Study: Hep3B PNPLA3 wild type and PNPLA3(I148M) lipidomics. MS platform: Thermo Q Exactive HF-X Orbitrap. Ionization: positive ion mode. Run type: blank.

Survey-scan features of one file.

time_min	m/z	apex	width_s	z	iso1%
0.05	226.0120	1.7e5	90	-	-
0.08	284.2067	1.0e5	36	-	-
0.14	240.1805	1.9e5	30	-	-
0.22	272.1855	8.4e4	64	-	-
1.09	261.9611	1.8e5	4	-	-
1.09	323.9316	1.7e5	4	-	-
1.09	418.8795	1.4e5	5	-	-
1.09	296.9709	1.1e5	5	-	-
1.09	350.8923	8.6e4	5	-	-
1.09	391.9187	8.1e4	5	-	-
1.10	304.8952	9.5e4	8	-	-
3.33	455.3451	8.3e4	69	-	-
3.49	355.0697	1.8e5	4	-	-
3.49	223.0636	1.5e5	4	-	-
3.49	583.2080	1.3e5	4	-	-
4.95	415.1271	1.6e5	4	-	-
4.95	355.0697	1.6e5	4	-	-
4.95	445.1194	1.5e5	5	-	-
4.95	744.6479	7.5e4	18	-	-
5.38	285.2172	9.9e4	58	-	-
5.39	744.6455	8.3e4	19	-	-
5.49	630.4782	1.2e5	72	1	37
5.54	214.4713	8.2e4	14	-	-
5.71	744.6577	7.7e4	11	-	-
6.09	244.1543	1.4e5	709	-	-
6.09	207.1590	1.0e5	50	-	-
6.10	358.2950	1.1e5	194	-	-
6.10	415.2111	8.7e4	39	-	-
6.10	375.3221	7.6e4	35	-	-
6.15	394.3007	7.9e4	40	-	-
6.15	499.3713	7.9e4	14	-	-
6.17	485.3555	1.1e5	26	-	-
6.17	272.2582	9.9e4	45	-	-
6.17	704.5131	8.4e4	52	-	-
6.18	821.6020	1.5e5	31	-	-
6.18	748.5696	1.2e5	41	-	-
6.18	221.1534	8.3e4	7	-	-
6.18	296.2579	8.2e4	42	-	-
6.20	441.3295	1.5e5	30	-	-
6.20	395.3555	1.2e5	70	-	-
6.20	718.5284	9.7e4	57	-	-
6.20	293.2100	9.6e4	29	-	-
6.20	484.3842	9.3e4	33	-	-
6.20	344.2793	8.6e4	4	-	-
6.20	388.3420	8.5e4	25	-	-
6.20	762.5543	8.2e4	7	-	-
6.20	253.1796	7.7e4	41	-	-
6.22	674.5036	1.3e5	29	-	-
6.22	327.2517	7.9e4	12	-	-
6.23	674.5322	1.3e5	48	-	-
6.23	455.3452	1.2e5	41	-	-
6.23	247.2461	9.4e4	419	-	-
6.23	337.1044	8.5e4	53	-	-
6.23	498.4269	8.4e4	61	-	-
6.23	341.2794	8.3e4	26	-	-
6.23	305.2682	7.9e4	39	-	-
6.25	586.4523	1.3e5	46	-	-
6.25	241.2159	1.1e5	9	-	-
6.25	435.3220	1.1e5	84	-	-
6.25	400.3784	9.7e4	41	-	-
6.25	415.2533	8.6e4	39	-	-
6.25	233.1534	8.5e4	28	-	-
6.25	280.2631	8.2e4	17	-	-
6.25	294.2425	7.9e4	16	-	-
6.25	316.2115	7.9e4	10	-	-
6.26	335.2196	1.0e5	76	-	-
6.26	274.1645	8.7e4	47	-	-
6.26	267.1716	8.3e4	30	-	-
6.28	879.6439	1.3e5	39	-	-
6.28	270.2426	1.0e5	93	-	-
6.28	865.6283	8.6e4	31	-	-
6.28	271.2265	8.0e4	24	-	-
6.28	253.2160	8.0e4	8	-	-
6.28	216.1957	7.6e4	89	-	-
6.30	737.5586	1.1e5	61	-	-
6.30	414.2694	1.0e5	114	-	-
6.30	342.2999	8.7e4	133	-	-
6.31	720.6112	1.1e5	53	-	-
6.31	922.6669	1.1e5	40	-	-
6.31	356.3519	9.1e4	20	-	-
6.33	425.2870	1.9e5	54	-	-
6.33	372.3470	1.9e5	59	-	-
6.33	498.3995	1.3e5	25	-	-
6.33	288.2532	1.2e5	118	-	-
6.33	646.5004	1.2e5	44	-	-
6.33	528.4106	1.1e5	45	-	-
6.33	514.4222	1.1e5	25	-	-
6.33	892.6569	1.1e5	51	-	-
6.33	487.3603	9.1e4	36	-	-
6.33	299.1100	8.6e4	24	-	-
6.33	291.1935	8.2e4	41	-	-
6.33	454.4252	8.1e4	11	-	-
6.34	704.5426	1.6e5	40	-	-
6.34	267.1951	1.3e5	90	-	-
6.34	341.3049	1.2e5	81	-	-
6.34	463.3411	1.1e5	29	-	-
6.34	265.2160	9.0e4	45	-	-
6.34	492.8650	8.1e4	33	-	-
6.36	470.3503	1.9e5	42	-	-
6.36	701.5610	1.1e5	8	-	-
6.36	386.3261	1.1e5	33	-	-
6.36	283.2630	9.2e4	50	-	-
6.36	399.3080	8.3e4	22	-	-
6.36	408.3084	7.5e4	89	-	-
6.37	327.2891	1.3e5	44	-	-
6.37	214.4731	1.3e5	9	-	-
6.37	436.3421	1.2e5	81	-	-
6.37	572.4366	1.1e5	57	-	-
6.37	221.1535	9.5e4	37	-	-
6.37	255.2316	9.0e4	18	-	-
6.39	701.6761	1.7e5	53	-	-
6.39	739.7032	1.6e5	41	1	66
6.39	586.4792	1.4e5	56	-	-
6.39	496.3853	1.2e5	41	-	-
6.39	477.3579	1.2e5	35	-	-
6.39	369.2979	1.1e5	45	-	-
6.39	716.5171	9.5e4	80	-	-
6.39	254.2478	8.9e4	13	-	-
6.39	283.2824	8.7e4	26	-	-
6.39	665.6470	8.0e4	24	-	-
6.40	805.6076	1.8e5	43	-	-
6.40	430.9138	9.4e4	28	-	-
6.40	908.6505	8.6e4	30	-	-
6.40	295.1517	8.4e4	101	-	-
6.42	448.3371	1.8e5	15	-	-
6.42	864.6250	1.7e5	30	-	-
6.42	319.2244	1.1e5	58	-	-
6.42	353.3412	9.4e4	24	-	-
6.42	762.5545	8.9e4	11	-	-
6.42	294.2424	8.0e4	12	-	-
6.43	371.1008	1.9e5	5	-	-
6.43	445.1198	1.5e5	5	-	-
6.43	602.4739	1.3e5	36	-	-
6.43	707.6274	1.2e5	57	-	-
6.43	484.4112	1.2e5	47	-	-
6.43	425.3662	9.5e4	29	-	-
6.43	429.2401	9.0e4	77	-	-
6.43	454.2928	9.0e4	100	-	-
6.43	409.1982	7.9e4	26	-	-
6.43	738.5616	7.8e4	12	-	-
6.43	281.2949	7.7e4	37	-	-
6.45	774.6708	1.6e5	34	1	56
6.45	723.6744	1.0e5	47	-	-
6.45	760.5416	9.6e4	64	-	-
6.45	333.2996	7.9e4	46	-	-
6.45	255.1583	7.9e4	17	-	-
6.45	283.1898	7.8e4	131	-	-
6.47	214.4766	1.7e5	14	-	-
6.47	831.7735	1.4e5	53	-	-
6.47	430.3641	1.3e5	16	-	-
6.47	801.7265	1.3e5	65	-	-
6.47	427.2454	1.1e5	39	-	-
6.47	514.3764	1.1e5	27	-	-
6.47	256.1541	9.9e4	195	-	-
6.47	521.3845	9.0e4	21	-	-
6.48	470.8521	1.1e5	43	-	-
6.48	325.2722	1.1e5	36	-	-
6.48	254.9075	9.0e4	42	-	-
6.48	422.3836	7.6e4	21	-	-
6.50	330.3000	9.0e4	52	-	-
6.51	374.3018	1.2e5	73	-	-
6.51	464.3573	1.2e5	50	-	-
6.51	352.3207	9.0e4	47	-	-
6.51	327.2514	8.6e4	19	-	-
6.53	311.2942	9.5e4	74	-	-
6.53	792.5965	8.4e4	39	-	-
6.55	719.6073	1.8e5	51	-	-
6.55	725.6539	1.3e5	58	-	-
6.55	341.3161	8.1e4	220	-	-
6.55	526.4544	7.7e4	20	-	-
6.56	701.5470	1.9e5	74	-	-
6.56	542.4528	1.3e5	62	-	-
6.56	286.2010	7.7e4	32	-	-
6.58	344.3157	1.3e5	60	-	-
6.58	740.6997	1.2e5	16	-	-
6.58	421.3346	8.3e4	35	-	-
6.58	309.2269	7.7e4	56	-	-
6.58	356.3520	7.6e4	24	-	-
6.59	492.3645	1.8e5	44	-	-
6.59	457.3499	1.3e5	48	-	-
6.59	849.6340	1.3e5	41	-	-
6.59	385.3293	1.2e5	50	-	-
6.59	687.6588	1.1e5	67	-	-
6.59	407.3332	1.0e5	55	-	-
6.59	718.5603	9.6e4	55	-	-
6.59	697.6454	9.1e4	67	-	-
6.59	505.0441	8.9e4	26	-	-
6.59	723.6610	8.3e4	13	-	-
6.59	676.4802	8.1e4	10	-	-
6.59	271.2266	8.0e4	26	-	-
6.59	665.5651	7.6e4	36	-	-
6.61	214.4790	1.4e5	9	-	-
6.61	409.3706	1.3e5	65	-	-
6.61	321.2402	1.1e5	173	-	-
6.61	707.0817	1.1e5	61	-	-
6.61	696.2187	1.1e5	26	-	-
6.61	227.1634	1.1e5	52	-	-
6.61	371.3153	1.0e5	109	-	-
6.61	319.2841	8.3e4	107	-	-
6.61	344.2793	8.1e4	12	-	-
6.63	510.4003	8.3e4	19	-	-
6.63	413.3237	8.0e4	55	-	-
6.63	448.8388	8.0e4	7	-	-
6.64	660.5159	1.9e5	43	-	-
6.64	420.3678	1.3e5	44	-	-
6.64	299.2580	1.1e5	103	-	-
6.64	271.1903	8.6e4	15	-	-
6.64	465.3773	8.3e4	46	-	-
6.66	762.6994	1.2e5	43	-	-
6.66	452.3578	9.4e4	85	-	-
6.66	272.1855	8.7e4	248	-	-
6.67	371.2273	1.2e5	61	-	-
6.67	754.7390	8.1e4	39	-	-
6.67	344.2425	8.0e4	9	-	-
6.69	214.4739	1.1e5	9	-	-
6.69	364.3054	7.9e4	20	-	-
6.71	349.2712	1.6e5	81	-	-
6.71	701.5611	1.1e5	48	-	-
6.71	216.1230	8.7e4	87	-	-
6.71	257.1732	8.3e4	7	-	-
6.74	291.1936	8.0e4	15	-	-
6.74	377.3256	7.7e4	50	-	-
6.75	239.1275	8.2e4	149	-	-
6.75	287.1466	7.5e4	173	-	-
6.77	392.2872	9.2e4	82	-	-
6.77	418.8798	8.2e4	32	-	-
6.78	454.4252	9.3e4	88	-	-
6.80	604.3842	8.6e4	70	-	-
6.81	339.3450	1.8e5	113	-	-
6.81	293.2104	7.9e4	14	-	-
6.91	214.4748	1.2e5	8	-	-
6.91	420.3184	1.1e5	122	-	-
6.92	428.3849	1.0e5	90	-	-
6.92	327.2514	7.7e4	14	-	-
6.97	430.9138	8.4e4	160	-	-
6.99	368.4248	9.8e4	53	-	-
7.00	704.5136	8.1e4	66	-	-
7.00	293.2102	7.9e4	12	-	-
7.00	229.1047	7.9e4	14	-	-
7.08	464.3737	1.4e5	110	-	-
7.08	425.3661	8.4e4	15	-	-
7.09	227.1276	7.6e4	120	-	-
7.11	463.3538	1.5e5	86	-	-
7.13	262.1648	7.6e4	10	-	-
7.17	701.6763	9.7e4	21	-	-
7.17	693.6287	7.8e4	26	-	-
7.17	257.1733	7.7e4	59	-	-
7.31	280.2633	7.6e4	72	-	-
7.32	360.3233	1.6e5	73	-	-
7.32	442.3010	1.6e5	121	-	-
7.32	246.1335	8.0e4	51	-	-
7.36	457.2715	1.5e5	104	-	-
7.36	285.2172	8.7e4	80	-	-
7.37	235.1692	7.7e4	11	-	-
7.37	418.8796	7.5e4	31	-	-
7.39	752.6353	1.2e5	65	-	-
7.39	482.3242	1.1e5	64	-	-
7.39	441.3296	8.4e4	105	-	-
7.39	505.0438	8.2e4	75	-	-
7.39	494.4760	7.5e4	16	-	-
7.40	381.3725	8.6e4	105	-	-
7.40	261.0657	7.8e4	4	-	-
7.45	337.2349	7.8e4	40	-	-
7.46	214.4794	1.3e5	30	-	-
7.46	269.1745	7.6e4	16	-	-
7.48	514.3764	8.9e4	7	-	-
7.51	686.6243	7.6e4	23	-	-
7.54	293.2102	8.4e4	186	-	-
7.58	272.2218	1.1e5	145	-	-
7.58	246.6546	1.0e5	71	-	-
7.58	448.8390	8.1e4	36	-	-
7.63	254.9075	1.0e5	147	-	-
7.64	740.6995	8.1e4	14	-	-
7.64	547.0720	7.6e4	38	-	-
7.71	265.2161	8.0e4	144	-	-
7.75	246.1700	1.2e5	238	-	-
8.12	395.3882	1.2e5	103	-	-
8.14	214.4794	9.8e4	49	-	-
8.22	447.3445	1.2e5	84	-	-
8.28	542.4529	8.5e4	107	-	-
8.31	417.3705	7.6e4	55	-	-
8.62	337.1045	8.6e4	210	-	-
8.68	214.4819	1.0e5	21	-	-
8.73	719.6089	7.9e4	39	-	-
8.73	358.3100	7.9e4	52	-	-
8.73	316.2117	7.6e4	127	-	-
8.74	425.3649	9.1e4	80	-	-
8.76	681.5825	1.9e5	35	-	-
8.76	305.2685	8.5e4	87	-	-
8.76	688.6348	7.6e4	39	-	-
8.82	676.6258	8.6e4	44	-	-
8.82	892.6567	7.6e4	10	-	-
8.87	716.6679	1.3e5	56	-	-
8.88	385.3295	8.6e4	91	-	-
8.90	696.5521	1.3e5	47	-	-
8.91	717.6698	9.6e4	40	-	-
8.94	641.5892	1.2e5	43	-	-
8.94	214.4840	1.0e5	19	-	-
8.97	512.5037	9.1e4	70	-	-
9.02	744.6603	8.0e4	9	-	-
9.03	730.6826	8.6e4	32	-	-
9.05	619.6140	9.8e4	46	-	-
9.06	731.6527	8.1e4	65	-	-
9.08	431.3855	1.1e5	74	-	-
9.08	699.6393	1.0e5	44	-	-
9.11	418.8797	8.3e4	107	-	-
9.11	252.9093	7.6e4	51	-	-
9.14	214.4801	1.1e5	32	-	-
9.14	299.1836	8.0e4	27	-	-
9.18	307.2245	1.3e5	208	-	-
9.21	531.4078	1.3e5	50	-	-
9.21	639.6303	1.0e5	43	-	-
9.23	728.6648	1.1e5	10	-	-
9.25	485.3559	7.9e4	28	-	-
9.26	718.6170	9.2e4	9	-	-
9.26	719.6098	8.8e4	15	-	-
9.26	266.1386	7.6e4	103	-	-
9.28	728.6493	1.7e5	34	-	-
9.31	706.5939	1.7e5	38	-	-
9.34	409.4039	1.5e5	58	-	-
9.35	681.5835	1.1e5	8	-	-
9.35	470.8524	7.9e4	8	-	-
9.37	426.4304	7.8e4	96	-	-
9.40	700.6372	1.5e5	55	-	-
9.40	313.2364	9.4e4	231	-	-
9.41	316.2118	7.6e4	16	-	-
9.50	609.3396	8.3e4	29	-	-
9.50	719.6098	7.9e4	12	-	-
9.52	281.1728	1.0e5	260	-	-
9.52	727.6937	8.7e4	74	-	-
9.53	536.1653	7.6e4	69	-	-
9.55	715.6459	1.7e5	27	-	-
9.56	241.1223	7.7e4	57	-	-
9.63	291.1940	8.5e4	38	-	-
9.64	879.6443	7.9e4	37	-	-
9.66	295.1519	8.3e4	66	-	-
9.67	319.2245	7.8e4	36	-	-
9.69	255.2318	9.2e4	187	-	-
9.72	672.6114	1.0e5	18	-	-
9.72	305.2684	7.9e4	64	-	-
9.73	214.4836	1.1e5	40	-	-
9.82	671.6083	1.8e5	36	-	-
9.82	428.3849	7.7e4	31	-	-
9.84	311.2944	7.8e4	93	-	-
9.85	291.2527	7.6e4	15	-	-
9.87	728.6633	9.4e4	20	-	-
9.95	214.4831	1.1e5	20	-	-
9.95	693.5903	7.8e4	29	-	-
9.95	344.2793	7.6e4	49	-	-
9.96	229.1047	8.7e4	35	-	-
9.96	377.3258	7.6e4	58	-	-
9.98	316.2481	8.9e4	96	-	-
9.99	494.4761	1.0e5	112	-	-
9.99	744.6448	9.8e4	65	-	-
9.99	727.6948	8.3e4	18	-	-
9.99	430.9137	8.1e4	53	-	-
9.99	285.2172	8.0e4	38	-	-
9.99	514.3765	7.7e4	26	-	-
10.01	250.1784	7.8e4	141	-	-
10.04	233.1535	7.9e4	197	-	-
10.16	423.4194	1.8e5	67	1	38
10.16	431.3856	7.6e4	11	-	-
10.20	248.1240	7.7e4	47	-	-
10.22	528.4107	8.7e4	210	-	-
10.26	441.3297	9.7e4	26	-	-
10.26	327.2893	8.9e4	70	-	-
10.32	485.3559	8.0e4	8	-	-
10.35	214.4857	1.7e5	6	-	-
10.35	228.1593	7.9e4	4	-	-
10.38	304.1753	1.1e5	138	-	-
10.38	694.6198	1.0e5	30	-	-
10.38	305.1571	9.9e4	18	-	-
10.38	204.1230	8.2e4	287	-	-
10.40	342.3000	7.9e4	81	-	-
10.41	448.3373	1.5e5	41	2	48
10.41	351.0992	1.0e5	44	-	-
10.41	241.1796	9.5e4	297	-	-
10.41	288.2169	8.9e4	129	-	-
10.41	240.1805	8.8e4	50	-	-
10.41	609.3398	8.6e4	35	-	-
10.41	429.3187	8.5e4	5	-	-
10.41	321.2040	8.2e4	40	-	-
10.43	216.1594	1.5e5	32	-	-
10.43	775.7114	1.4e5	48	-	-
10.43	440.4461	1.2e5	26	-	-
10.43	331.2082	1.0e5	14	-	-
10.43	272.1550	1.0e5	77	-	-
10.43	252.1805	9.8e4	63	-	-
10.43	302.7903	8.9e4	4	-	-
10.43	413.3237	8.9e4	28	-	-
10.43	299.2216	8.6e4	14	-	-
10.43	704.5127	8.6e4	11	-	-
10.44	772.6916	1.5e5	23	-	-
10.44	302.1961	1.1e5	267	-	-
10.44	216.1958	9.7e4	241	-	-
10.44	542.4525	8.8e4	10	-	-
10.44	241.1224	8.4e4	5	-	-
10.46	608.3909	1.7e5	34	-	-
10.46	733.6933	1.6e5	28	-	-
10.46	316.2845	1.5e5	15	-	-
